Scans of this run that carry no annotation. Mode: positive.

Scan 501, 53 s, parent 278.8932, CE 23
77.022(60)
202.066(100)
217.134(55)
261.943(54)

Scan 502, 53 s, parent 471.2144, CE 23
64.568(15)
86.142(17)
111.654(15)
142.307(17)
149.010(15)
273.133(14)
359.574(13)
471.214(100)

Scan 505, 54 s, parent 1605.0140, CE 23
436.337(85)
633.013(86)
680.160(100)
733.139(89)
960.444(74)
1386.637(76)

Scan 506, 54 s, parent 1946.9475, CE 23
167.309(70)
220.645(90)
253.770(100)
303.810(89)
401.793(76)
462.272(70)
622.972(76)
842.280(80)
975.070(78)
1089.824(96)

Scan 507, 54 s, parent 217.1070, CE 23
60.056(19)
118.120(18)
155.071(34)
175.810(17)
217.106(100)

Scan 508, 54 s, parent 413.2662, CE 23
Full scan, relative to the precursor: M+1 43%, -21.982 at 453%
58.898(16)
66.988(19)
111.042(16)
140.180(15)
188.803(16)
228.196(16)
277.217(17)
286.155(16)
286.957(18)
318.861(17)
338.291(17)
403.008(15)
413.266(100)

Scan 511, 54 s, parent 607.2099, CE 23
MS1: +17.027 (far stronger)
89.945(82)
101.082(64)
175.211(74)
246.882(78)
351.968(74)
396.159(100)

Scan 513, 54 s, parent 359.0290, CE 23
54.011(85)
88.978(98)
94.093(93)
108.075(92)
112.848(100)
216.096(83)
225.040(77)
256.840(92)
258.325(96)

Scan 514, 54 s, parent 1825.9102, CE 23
165.228(81)
329.987(80)
370.243(75)
386.376(89)
520.888(74)
651.630(76)
655.143(87)
685.113(81)
799.916(85)
853.485(70)
1090.709(79)
1125.387(65)
1310.304(96)
1371.187(86)
1420.572(87)
1530.870(100)
1648.636(82)

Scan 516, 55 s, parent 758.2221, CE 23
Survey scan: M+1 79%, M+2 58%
91.058(5)
149.045(10)
167.056(13)
202.089(7)
221.084(17)
225.043(10)
239.095(18)
248.885(4)
281.051(26)
295.103(9)
299.062(100)
341.018(11)
355.070(47)
359.029(36)
415.037(46)
429.088(53)
503.107(61)
758.220(8)

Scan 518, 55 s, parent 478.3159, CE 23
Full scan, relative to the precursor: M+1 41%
51.001(95)
58.041(84)
59.027(84)
77.058(100)
101.960(82)
102.957(83)
107.858(90)
109.851(78)
130.847(100)
360.665(84)
427.109(86)

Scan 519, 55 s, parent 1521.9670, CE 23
150.404(9)
226.976(9)
285.729(11)
295.436(11)
727.026(10)
1521.980(100)

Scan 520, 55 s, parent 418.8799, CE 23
65.772(84)
68.759(77)
145.677(70)
173.188(70)
223.197(73)
225.696(73)
292.520(79)
350.891(100)

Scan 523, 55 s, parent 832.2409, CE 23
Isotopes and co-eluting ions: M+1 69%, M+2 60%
114.850(6)
183.827(6)
183.840(5)
221.085(11)
225.043(8)
239.095(19)
281.053(10)
299.062(28)
355.070(100)
359.028(7)
415.037(13)
429.089(12)
478.462(6)
503.108(8)
555.081(6)

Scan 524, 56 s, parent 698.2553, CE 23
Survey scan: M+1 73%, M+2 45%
221.085(53)
239.095(93)
295.103(100)
299.061(28)
369.122(69)

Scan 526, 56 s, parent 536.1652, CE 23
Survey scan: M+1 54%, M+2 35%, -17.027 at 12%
94.024(21)
141.086(19)
281.051(34)
286.749(23)
299.062(100)
415.037(54)
503.106(46)

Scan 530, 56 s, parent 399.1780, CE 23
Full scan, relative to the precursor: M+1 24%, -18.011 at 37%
55.949(2)
61.084(2)
149.073(2)
250.098(3)
293.039(2)
399.178(100)

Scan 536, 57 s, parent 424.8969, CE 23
68.077(100)
163.029(90)
369.270(96)

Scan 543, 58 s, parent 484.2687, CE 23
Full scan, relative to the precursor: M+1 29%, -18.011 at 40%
57.034(22)
125.136(23)
133.086(35)
346.656(27)
484.274(100)

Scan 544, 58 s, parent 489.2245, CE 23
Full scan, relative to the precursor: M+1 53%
60.081(6)
65.955(6)
99.126(7)
131.964(6)
135.020(6)
202.066(11)
215.984(6)
226.984(7)
261.248(7)
418.997(9)
489.225(100)

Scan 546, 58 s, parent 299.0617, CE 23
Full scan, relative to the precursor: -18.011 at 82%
101.860(36)
214.052(38)
299.062(100)

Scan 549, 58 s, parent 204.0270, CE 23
48.913(9)
56.009(9)
58.960(9)
60.950(10)
86.061(9)
177.847(9)
200.137(10)
204.027(100)

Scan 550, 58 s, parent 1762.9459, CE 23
169.748(90)
191.811(78)
226.261(88)
309.596(91)
537.491(85)
621.724(90)
1031.270(83)
1139.799(83)
1240.871(97)
1631.847(100)
1647.794(95)

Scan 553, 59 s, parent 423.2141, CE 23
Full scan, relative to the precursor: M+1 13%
54.069(6)
87.876(6)
106.929(9)
109.039(7)
211.949(8)
230.875(8)
269.012(7)
423.214(100)

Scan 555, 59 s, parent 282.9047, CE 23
85.011(96)
218.207(100)

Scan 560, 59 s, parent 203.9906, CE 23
69.916(13)
88.978(20)
203.990(100)

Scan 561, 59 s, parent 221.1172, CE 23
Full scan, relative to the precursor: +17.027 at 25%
83.027(6)
84.069(6)
90.977(33)
169.123(5)
172.972(5)
221.117(100)

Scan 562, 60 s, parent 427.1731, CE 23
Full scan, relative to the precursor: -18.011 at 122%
109.998(21)
138.171(17)
243.762(20)
251.001(20)
427.171(100)

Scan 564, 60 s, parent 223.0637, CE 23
74.988(8)
110.109(8)
136.153(8)
206.890(7)
210.149(7)
219.057(8)
223.064(100)

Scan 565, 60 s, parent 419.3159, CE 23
62.917(77)
63.885(84)
71.907(100)
104.004(90)
395.919(82)

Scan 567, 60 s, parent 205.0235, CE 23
75.061(8)
88.978(16)
205.023(100)

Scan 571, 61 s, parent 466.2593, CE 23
101.038(96)
106.073(100)
116.872(93)
183.808(88)
451.401(95)

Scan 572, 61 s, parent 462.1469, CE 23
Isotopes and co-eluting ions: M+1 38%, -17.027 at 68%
55.238(79)
58.713(100)
65.263(92)
70.139(94)
121.754(98)
128.559(88)
190.194(87)
191.857(88)

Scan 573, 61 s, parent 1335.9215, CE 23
145.142(75)
222.765(70)
294.790(85)
351.667(73)
671.769(76)
913.809(72)
1142.728(84)
1180.805(100)
1314.268(80)

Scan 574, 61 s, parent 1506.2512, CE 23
241.519(86)
303.233(73)
449.009(77)
689.765(70)
737.671(74)
746.717(72)
750.443(70)
916.358(100)

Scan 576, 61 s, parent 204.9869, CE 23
59.016(7)
61.058(7)
88.978(16)
105.131(8)
150.919(8)
204.987(100)

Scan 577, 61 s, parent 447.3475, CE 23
60.936(70)
82.071(76)
122.861(71)
129.892(73)
327.006(79)
429.148(100)

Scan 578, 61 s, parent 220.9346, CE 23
50.173(15)
76.382(18)
90.977(100)
185.978(16)
201.492(15)
211.393(16)

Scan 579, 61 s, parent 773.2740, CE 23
135.152(98)
189.000(89)
214.269(92)
335.145(100)
347.134(87)

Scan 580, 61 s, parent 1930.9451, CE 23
227.922(79)
257.061(77)
400.630(94)
417.898(84)
432.317(91)
556.756(80)
574.045(100)
820.970(88)
929.203(99)
1082.826(100)

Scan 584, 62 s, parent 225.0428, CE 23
111.042(22)
162.945(25)
225.043(100)

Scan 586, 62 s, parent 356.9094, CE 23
59.022(87)
104.107(100)
251.926(92)
323.379(97)

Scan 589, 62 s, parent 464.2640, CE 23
52.982(77)
106.849(79)
167.112(100)
214.895(90)
277.347(75)

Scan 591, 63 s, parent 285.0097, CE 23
74.936(86)
84.114(100)
85.114(82)
87.043(92)
97.119(78)
109.852(91)
149.872(89)
188.819(99)
279.300(94)

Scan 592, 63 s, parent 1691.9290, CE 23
208.113(92)
513.784(84)
519.619(76)
650.280(100)

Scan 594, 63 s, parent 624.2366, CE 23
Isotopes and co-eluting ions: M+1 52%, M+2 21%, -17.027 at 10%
176.975(82)
178.019(96)
217.009(85)
295.103(100)

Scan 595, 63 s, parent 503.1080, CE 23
62.929(22)
103.860(27)
120.998(24)
131.994(23)
167.055(55)
276.819(27)
281.051(38)
299.062(100)
415.036(70)

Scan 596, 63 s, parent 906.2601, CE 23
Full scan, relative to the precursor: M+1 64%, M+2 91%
110.958(29)
124.872(29)
355.071(52)
429.088(100)
447.878(30)
458.024(27)

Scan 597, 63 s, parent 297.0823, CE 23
202.066(100)
214.773(48)

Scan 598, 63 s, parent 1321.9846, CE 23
266.251(24)
557.942(25)
792.825(24)
1222.497(25)
1284.601(25)
1321.980(100)

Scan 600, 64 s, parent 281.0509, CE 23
141.855(57)
156.846(70)
281.052(100)

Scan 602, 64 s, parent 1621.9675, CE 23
211.476(14)
353.500(14)
481.775(14)
491.583(14)
1282.560(18)
1621.964(100)

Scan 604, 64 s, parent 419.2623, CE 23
89.287(92)
100.576(92)
101.773(100)
105.073(82)
115.300(74)
129.075(79)
172.217(74)
217.685(94)

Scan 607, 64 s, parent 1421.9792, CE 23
180.167(11)
180.838(11)
187.139(10)
202.770(11)
211.198(11)
213.766(11)
399.366(11)
623.270(12)
983.054(12)
1004.235(12)
1247.694(11)
1421.978(100)

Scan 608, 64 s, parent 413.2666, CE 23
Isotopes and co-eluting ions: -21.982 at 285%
114.992(17)
157.997(17)
203.070(16)
413.265(100)

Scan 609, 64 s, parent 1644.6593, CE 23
156.007(77)
406.593(82)
547.433(79)
643.274(79)
719.219(95)
777.477(90)
1027.507(79)
1471.655(100)

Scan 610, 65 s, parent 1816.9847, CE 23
183.832(84)
280.253(83)
326.954(91)
330.886(99)
356.156(92)
393.683(85)
395.470(94)
406.696(84)
809.763(100)
1389.780(86)
1421.001(98)

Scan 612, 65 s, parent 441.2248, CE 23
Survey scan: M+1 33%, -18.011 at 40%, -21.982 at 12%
50.611(4)
69.774(4)
71.378(4)
94.210(4)
268.792(4)
310.153(4)
441.224(100)

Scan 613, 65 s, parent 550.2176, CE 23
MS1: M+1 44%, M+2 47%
168.828(92)
251.240(87)
255.118(100)
372.680(86)
388.762(98)
471.053(92)

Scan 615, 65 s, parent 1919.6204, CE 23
201.889(77)
383.858(100)
812.219(92)
843.423(81)
902.148(86)
1055.596(92)
1274.464(100)
1438.712(90)

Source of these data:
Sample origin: Homo sapiens
MS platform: Thermo Orbitrap Exploris 240
Strain: HFF-hTERT fibroblasts
Material: cultured fibroblast cells
Time: 72 hours post infection
Treatment: mock infection
This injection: sample source: Primary human fibroblast cells (HFF); infection status: Uninfected
Title: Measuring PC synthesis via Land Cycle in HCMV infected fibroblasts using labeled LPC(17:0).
